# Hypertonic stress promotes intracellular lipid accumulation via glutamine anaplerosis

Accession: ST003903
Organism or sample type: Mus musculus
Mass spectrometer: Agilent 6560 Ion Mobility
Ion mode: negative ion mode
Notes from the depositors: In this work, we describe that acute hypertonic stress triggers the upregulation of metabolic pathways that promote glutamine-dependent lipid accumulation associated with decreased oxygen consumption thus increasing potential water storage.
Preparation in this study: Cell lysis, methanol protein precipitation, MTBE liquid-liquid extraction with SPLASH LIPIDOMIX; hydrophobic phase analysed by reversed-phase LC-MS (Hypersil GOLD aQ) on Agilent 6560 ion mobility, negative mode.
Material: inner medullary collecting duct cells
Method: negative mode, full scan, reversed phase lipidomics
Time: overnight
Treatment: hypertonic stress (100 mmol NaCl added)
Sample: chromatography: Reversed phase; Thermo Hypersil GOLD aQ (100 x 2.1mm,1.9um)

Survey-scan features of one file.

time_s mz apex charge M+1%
836 692.6620 8.8e3 - -
837 1406.0872 2.1e4 1 71
837 705.6711 1.8e4 1 41
837 662.5736 1.5e4 1 54
837 1519.1104 1.2e4 - -
837 759.5638 1.0e4 - -
837 1581.1452 1.0e4 - -
837 627.5310 9.4e3 - -
838 1540.1553 2.4e4 - -
838 747.6866 1.1e4 - -
838 1281.0847 7.9e3 - -
839 1500.0388 8.3e3 - -
840 1586.1997 1.9e4 1 102
840 1422.1209 1.6e4 1 91
841 239.0593 1.6e4 - -
841 1628.2099 1.3e4 1 92
841 313.0783 9.7e3 - -
841 1612.2110 9.2e3 1 85
841 1475.0347 8.6e3 - -
842 1500.5399 1.0e4 2 148
842 1342.1191 9.0e3 - -
843 1551.1762 1.5e4 - -
843 1634.2143 8.5e3 1 86
844 1482.1290 1.7e4 1 59
844 1605.1901 1.5e4 1 59
844 865.5913 1.4e4 - -
844 1579.1776 1.0e4 - -
845 1481.1485 1.5e4 - -
845 1343.1212 7.8e3 - -
846 731.6288 1.1e4 - -
846 1469.1335 8.4e3 - -
847 722.6731 1.1e4 - -
848 735.6844 1.6e4 1 61
848 1528.1670 1.1e4 - -
849 1488.1424 2.3e4 1 75
849 718.5388 2.2e4 1 52
849 1461.1308 2.2e4 1 103
849 757.5842 1.0e4 - -
849 1556.1534 8.6e3 1 105
849 1531.1493 7.8e3 - -
850 1296.0810 1.2e4 1 104
850 1504.1524 1.0e4 - -
850 1505.1360 9.2e3 - -
852 1588.2180 1.7e4 1 84
852 647.6326 1.6e4 1 52
853 1507.1445 9.1e3 - -
854 1600.1496 1.2e4 1 90
855 1503.1509 9.8e3 - -
857 823.5838 1.7e4 - -
858 1688.1996 2.1e4 1 104
860 578.5518 1.8e4 1 50
860 1412.1612 8.8e3 1 88
861 820.5505 7.9e3 - -
862 1452.8919 2.4e4 1 79
863 649.6453 1.5e4 - -
863 1529.1721 9.2e3 1 101
863 1555.1956 8.4e3 - -
863 1549.2007 8.2e3 - -
863 876.6186 8.1e3 - -
864 1672.2406 1.4e4 1 97
864 649.6379 1.3e4 - -
864 1575.2257 8.5e3 - -
864 851.6008 8.3e3 - -
865 871.6191 2.4e4 1 60
865 741.5631 2.2e4 - -
865 1669.2781 7.7e3 1 100
866 923.6463 1.6e4 1 58
866 968.5814 8.3e3 - -
866 848.5894 8.0e3 - -
867 897.6313 1.7e4 1 59
867 622.5805 1.2e4 - -
867 775.5809 1.2e4 - -
867 649.6119 9.9e3 - -
867 1601.2429 8.3e3 1 107
868 877.6138 1.8e4 1 54
868 835.7438 1.3e4 - -
868 1584.1900 1.3e4 1 107
868 1656.2470 1.2e4 1 95
869 864.5732 1.3e4 - -
869 319.0027 1.1e4 - -
869 952.6257 9.0e3 - -
869 469.0184 8.4e3 - -
869 667.5139 8.1e3 - -
869 299.0023 8.1e3 - -
869 779.7075 8.0e3 - -
870 726.6244 1.3e4 - -
870 801.6094 1.3e4 - -
870 811.5311 1.1e4 - -
870 397.0134 8.6e3 - -
871 910.6256 1.9e4 1 56
871 732.6942 1.1e4 - -
871 493.4987 1.1e4 - -
871 555.0263 8.5e3 - -
871 603.0314 8.3e3 - -
871 375.0046 8.3e3 - -
871 549.0210 8.2e3 - -
871 247.0001 7.7e3 - -
872 165.0398 1.3e4 - -
872 176.9980 8.3e3 - -
872 264.9908 8.3e3 - -
872 459.0178 7.9e3 - -
872 254.9872 7.7e3 - -
873 239.0592 1.7e4 - -
873 313.0778 1.6e4 - -
873 661.6472 1.5e4 - -
873 665.0363 9.7e3 - -
873 241.0072 7.9e3 - -
873 763.0460 7.7e3 - -
874 483.0165 9.7e3 - -
875 761.5173 1.4e4 - -
875 895.0556 8.2e3 - -
876 903.6311 2.1e4 1 57
876 703.5469 1.4e4 - -
876 775.7220 1.2e4 - -
876 1526.1813 1.2e4 1 97
876 787.5325 1.0e4 - -
876 1474.1478 1.0e4 1 91
876 1500.1632 9.7e3 1 94
877 820.6083 1.7e4 1 54
877 549.5247 1.0e4 - -
877 691.0365 9.1e3 - -
877 757.0440 8.8e3 - -
877 507.0214 8.0e3 - -
878 769.5975 1.5e4 - -
878 579.5355 8.3e3 - -
878 1539.2077 8.3e3 1 110
878 1552.1931 7.8e3 1 104
879 1484.1388 2.1e4 1 100
879 439.0145 8.6e3 - -
880 774.5626 2.1e4 1 51
880 1492.9223 1.4e4 1 86
880 692.6607 1.4e4 - -
880 665.0334 9.0e3 - -
880 555.0211 8.9e3 - -
881 1460.1357 2.1e4 1 78
881 821.7522 1.5e4 - -
881 1510.1533 1.3e4 1 106
881 507.5133 1.2e4 - -
881 286.9941 8.9e3 - -
881 773.7358 8.1e3 - -
882 1534.8948 1.6e4 1 94
882 644.5980 1.1e4 - -
882 655.5632 1.1e4 - -
882 681.5814 1.1e4 - -
882 707.5931 9.6e3 - -
882 1545.1790 9.5e3 - -
882 345.0092 8.9e3 - -
882 806.7349 8.5e3 - -
882 810.5998 8.5e3 - -
883 1350.1529 9.2e3 - -
884 721.6695 2.2e4 1 47
884 1462.1518 1.6e4 1 83
884 618.5829 1.4e4 1 63
884 1135.7181 1.4e4 1 66
884 1519.1735 1.0e4 - -
884 1570.1955 8.6e3 - -
885 673.6498 1.7e4 1 51
885 1016.7242 1.6e4 1 72
885 1513.1767 1.2e4 1 103
885 491.0198 8.9e3 - -
886 990.7088 1.9e4 1 71
886 1488.1655 1.7e4 1 79
886 481.0142 9.8e3 - -
886 155.0712 9.8e3 - -
886 297.0012 9.3e3 - -
887 919.6271 2.0e4 1 57
887 875.6836 1.4e4 - -
888 823.6000 2.2e4 - -
888 815.5641 1.7e4 - -
888 591.5714 1.3e4 - -
888 393.0093 1.1e4 - -
888 230.9878 1.1e4 - -
888 713.0405 1.0e4 - -
888 945.6438 1.0e4 - -
888 329.0049 9.7e3 - -
888 799.0492 8.6e3 - -
888 1528.2006 8.2e3 - -
888 969.0625 8.0e3 - -
888 1502.1870 7.9e3 - -
889 693.6695 1.2e4 - -
889 569.0270 1.1e4 - -
889 299.0006 1.1e4 - -
889 850.6044 1.1e4 - -
889 859.0528 1.0e4 - -
889 707.0409 9.4e3 - -
889 887.0549 8.9e3 - -
890 401.0100 1.4e4 - -
890 759.0433 1.0e4 - -
890 285.0004 1.0e4 - -
890 933.0598 8.3e3 - -
891 204.9906 1.2e4 - -
891 1161.7342 1.0e4 - -
891 521.0231 1.0e4 - -
891 315.0056 1.0e4 - -
891 855.0508 9.0e3 - -
891 915.0578 8.8e3 - -
891 263.0049 8.5e3 - -
892 467.0163 1.2e4 - -
892 731.6915 1.2e4 - -
892 296.9968 9.8e3 - -
